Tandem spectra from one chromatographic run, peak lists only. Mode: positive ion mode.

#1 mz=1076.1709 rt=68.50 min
[268.2993:10] [296.3305:28] [506.5652:5] [524.5757:97] [534.5969:5] [552.6066:100]

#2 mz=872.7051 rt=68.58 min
[184.0803:100] [687.7396:13] [731.8054:6] [813.8615:6] [854.0636:10] [855.0258:21] [855.9344:9]

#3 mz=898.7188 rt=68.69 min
[184.0788:100] [437.4299:11] [465.4415:32] [467.4538:51] [483.4557:15] [493.5070:6] [495.4884:11] [523.6606:17] [549.5910:10] [551.6262:97] [577.6042:8] [578.6779:8] [579.6411:13] [597.6659:9] [599.6516:10] [600.6302:12] [601.6788:12] [627.7014:9] [634.6067:6] [645.6187:11] [711.7202:13] [713.8173:9] [721.7018:14] [722.7844:34] [740.8381:6] [756.6156:7] [837.9948:6] [838.9604:12] [839.9408:12] [841.0575:7] [863.0505:6] [863.9143:6] [864.9307:13] [880.0800:32] [881.0295:75] [881.9155:56]

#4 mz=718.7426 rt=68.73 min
[184.0244:8] [577.6198:64] [660.7986:6] [662.8444:6] [683.8091:12] [686.8489:9] [699.8354:11] [700.8477:52] [701.8246:100]

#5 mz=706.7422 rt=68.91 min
[109.1012:5] [123.1166:6] [130.0859:4] [184.0730:100] [688.7344:6] [706.7440:96]

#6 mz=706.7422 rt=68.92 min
[184.0530:8] [622.8380:5] [632.9291:5] [653.8489:13] [671.0178:6] [671.8660:100] [687.8547:8] [688.8625:28] [689.8384:36]

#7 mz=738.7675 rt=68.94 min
[191.2112:4] [361.3573:5] [378.3377:15] [439.5097:4] [597.6840:8] [606.8217:12] [607.7553:47] [613.8687:5] [631.7782:8] [650.9000:7] [653.8352:5] [655.8647:9] [664.8469:4] [667.0109:6] [673.7681:13] [675.9509:5] [678.8870:6] [680.7755:14] [681.9314:6] [682.7964:6] [685.9192:8] [702.9873:5] [703.8845:14] [710.8746:5] [720.7458:100] [721.7509:18]

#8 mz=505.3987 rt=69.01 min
[137.1369:5] [151.1654:10] [253.1417:5] [267.2455:4] [283.1937:7] [429.4378:5] [445.4642:7] [447.4387:6] [469.5659:7] [487.5082:100] [488.4957:10]

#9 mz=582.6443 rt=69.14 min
[325.6920:11] [353.6595:8] [563.9659:100]

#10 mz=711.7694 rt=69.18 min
[132.1382:23] [580.6385:100] [581.6417:32]

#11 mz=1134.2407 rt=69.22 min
[296.3306:5] [552.6064:50] [553.6098:100] [554.6132:45] [580.6379:46] [581.6407:97] [582.6445:51]

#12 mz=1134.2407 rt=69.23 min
[552.7836:46] [553.7424:90] [554.7128:44] [580.7825:47] [581.7650:100] [582.7214:51]

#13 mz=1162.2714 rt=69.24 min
[268.2997:4] [296.3307:7] [297.3331:5] [324.3615:7] [325.3652:5] [563.6301:7] [580.6378:52] [581.6409:100] [582.6448:53]

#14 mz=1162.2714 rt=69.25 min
[581.1282:76] [581.8973:100] [582.7419:47]

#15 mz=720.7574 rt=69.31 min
[184.0727:100] [702.7444:4]

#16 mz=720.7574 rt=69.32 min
[184.0972:12] [297.3083:6] [311.3599:7] [325.3566:6] [339.4194:7] [395.4231:5] [423.4535:5] [579.6765:8] [605.7156:8] [647.9257:4] [662.9441:4] [667.9025:5] [685.8599:30] [702.0463:14] [703.0085:48] [703.8630:100]

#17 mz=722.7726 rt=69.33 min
[364.2906:5] [647.8616:12] [662.8108:4] [669.8604:14] [686.8617:5] [687.8363:46] [703.9253:8] [704.9458:39] [705.8068:100]

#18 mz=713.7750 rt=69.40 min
[132.1380:18] [133.1412:6] [580.6381:6] [581.6407:41] [582.6445:100] [713.7731:10]

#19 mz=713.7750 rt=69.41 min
[580.7769:15] [581.7977:92] [582.7717:100] [695.8518:5]

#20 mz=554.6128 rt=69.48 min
[535.8504:100] [536.7599:7]

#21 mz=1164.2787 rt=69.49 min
[580.6382:17] [581.6411:66] [582.6450:100] [583.6482:67] [584.6509:17]

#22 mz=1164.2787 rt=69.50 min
[580.8052:17] [581.7912:67] [582.7426:100] [583.7071:66] [584.6834:18]

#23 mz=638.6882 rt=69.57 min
[157.1559:5] [311.3627:17] [312.3830:4] [336.4189:4] [338.3715:10] [381.8007:9] [510.6562:5] [550.7883:8] [574.7797:4] [577.7448:7] [578.7409:16] [579.7617:8] [580.7480:7] [581.6001:5] [582.4665:20] [583.4340:7] [590.9559:4] [591.8536:5] [592.8357:12] [594.7120:6] [602.7573:4] [619.8715:57] [620.7852:100] [621.8036:29]

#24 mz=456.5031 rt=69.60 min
[102.0402:5] [126.9875:5] [133.0154:6] [153.0389:5] [300.3252:22] [301.3287:100] [302.3319:97] [339.3799:9] [340.3842:14]

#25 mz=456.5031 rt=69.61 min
[300.3680:25] [301.3428:100] [302.3305:89] [330.3569:5]

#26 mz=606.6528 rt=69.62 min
[95.0854:1] [97.1011:1] [280.2994:1] [294.3150:21] [295.3183:2] [296.3305:11] [298.3099:2] [300.3254:2] [338.3773:1] [350.3775:11] [352.3930:20] [353.3961:3] [354.3726:1] [356.3879:3] [588.6439:19] [589.6467:3] [606.6487:100]

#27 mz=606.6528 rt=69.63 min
[587.9398:8] [588.8173:100] [589.7848:5]

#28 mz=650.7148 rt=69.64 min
[295.3080:13] [310.3372:24] [323.3373:14] [356.4156:9] [370.4156:8] [398.4455:7] [632.8703:32] [633.7701:100]

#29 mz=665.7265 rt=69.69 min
[171.0977:20] [227.1847:18] [245.1947:16] [357.4333:9] [552.4639:6] [553.4824:11] [594.9471:4] [607.6190:5] [608.5519:20] [609.5088:100] [619.9012:6] [630.7007:21] [646.9470:22] [647.8257:52] [648.7918:42]

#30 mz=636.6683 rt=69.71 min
[300.3378:44] [314.3915:8] [340.4041:7] [341.3814:5] [357.4132:4] [370.4373:5] [398.4429:6] [575.7960:5] [576.8333:9] [578.7606:4] [590.8035:8] [601.7297:7] [604.7268:13] [618.7800:100] [619.7502:32]

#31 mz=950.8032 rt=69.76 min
[95.0853:8] [107.0856:4] [109.1009:5] [121.1005:4] [135.1165:4] [184.0727:100] [185.0768:4] [580.6376:35] [581.6432:7] [604.5367:7] [605.5398:8] [651.5250:4]

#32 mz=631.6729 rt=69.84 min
[151.1436:9] [165.1549:5] [179.2327:4] [193.1631:8] [264.3186:5] [265.3050:5] [323.3826:6] [337.3876:6] [351.4297:8] [379.4558:10] [407.4914:8] [421.5142:12] [477.5594:13] [505.6851:11] [519.6324:10] [533.6946:6] [547.6792:13] [561.7132:10] [573.3587:6] [575.6521:8] [595.7388:5] [612.9270:7] [613.7927:100] [614.7621:7]

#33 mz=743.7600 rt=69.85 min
[253.2135:4] [281.2206:5] [295.2581:5] [309.3311:5] [337.3765:6] [351.3809:5] [365.4034:6] [379.4260:6] [393.4295:6] [407.4810:7] [435.4579:6] [449.5265:6] [473.4263:5] [477.5439:4] [491.5941:6] [533.6791:5] [575.7540:4] [589.7168:4] [603.7002:5] [617.8240:4] [655.8060:4] [659.8850:5] [683.8534:5] [685.8445:7] [687.8116:5] [697.9015:6] [707.8899:10] [725.0631:8] [725.9021:100] [727.0096:4]

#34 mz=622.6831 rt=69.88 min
[267.2865:8] [282.3176:17] [298.3236:7] [300.3436:75] [310.3456:4] [323.3579:10] [328.3768:7] [338.3793:21] [354.4056:8] [356.4270:100] [604.7507:27] [605.6986:10]

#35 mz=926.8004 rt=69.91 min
[467.4986:5] [576.6171:6] [577.6638:12] [578.6648:17] [579.6674:23] [580.6639:6] [599.6377:7] [602.6379:4] [603.6761:5] [604.6674:5] [625.6855:6] [626.6633:17] [627.6697:16] [645.6107:7] [652.6603:9] [653.6737:10] [654.7062:5] [655.6826:7] [671.5743:7] [891.9835:6] [909.0078:30] [909.9238:100]

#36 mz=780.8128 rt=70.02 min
[183.2372:6] [184.1325:10] [193.2325:9] [389.3785:15] [392.3091:44] [393.3573:6] [394.4844:5] [420.4134:10] [509.5385:13] [521.4910:5] [535.6766:6] [537.6712:7] [545.7239:5] [597.7131:6] [639.6410:27] [655.8569:10] [656.8357:6] [673.8724:7] [689.8279:6] [692.9314:9] [697.8920:6] [709.8712:7] [715.9193:17] [720.7867:10] [721.6200:36] [722.7081:7] [723.8469:5] [724.9615:11] [727.9768:13] [729.9714:8] [738.9248:7] [745.2036:16] [745.8628:35] [761.9393:16] [762.8270:100] [763.8999:38]

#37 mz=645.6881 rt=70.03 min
[151.1227:6] [165.1789:8] [179.1673:4] [193.1433:6] [267.2941:4] [295.3493:7] [309.3303:8] [337.3946:10] [351.4273:9] [365.4245:11] [379.4593:11] [390.4764:6] [393.4453:14] [407.4977:13] [421.5114:14] [435.5208:13] [449.5450:14] [477.5657:17] [505.6996:14] [519.5938:15] [533.6194:13] [547.6477:16] [561.7039:17] [571.8109:4] [575.7246:15] [587.6387:6] [589.7454:16] [626.8832:6] [627.7994:100] [628.7237:8]

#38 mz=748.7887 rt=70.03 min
[184.0728:100]

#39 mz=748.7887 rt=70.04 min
[184.0373:15] [364.3205:15] [385.2986:6] [607.6890:7] [674.8569:7] [695.8806:13] [712.9371:7] [713.8414:100] [730.8956:32] [731.8820:31]

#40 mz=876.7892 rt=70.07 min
[575.6917:29] [576.6427:93] [577.5883:100] [578.5798:11] [579.6033:8] [602.6682:10] [603.6524:25] [604.6650:47] [605.6212:53] [841.9523:4] [859.0172:8] [859.8947:52]

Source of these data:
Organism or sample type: Homo sapiens
MS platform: LTQ Orbitrap Velos
Study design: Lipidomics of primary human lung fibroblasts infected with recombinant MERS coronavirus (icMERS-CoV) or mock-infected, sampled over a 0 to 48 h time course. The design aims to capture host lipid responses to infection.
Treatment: mock infection (control)
Material: primary lung fibroblasts
Time: 48 h
Method: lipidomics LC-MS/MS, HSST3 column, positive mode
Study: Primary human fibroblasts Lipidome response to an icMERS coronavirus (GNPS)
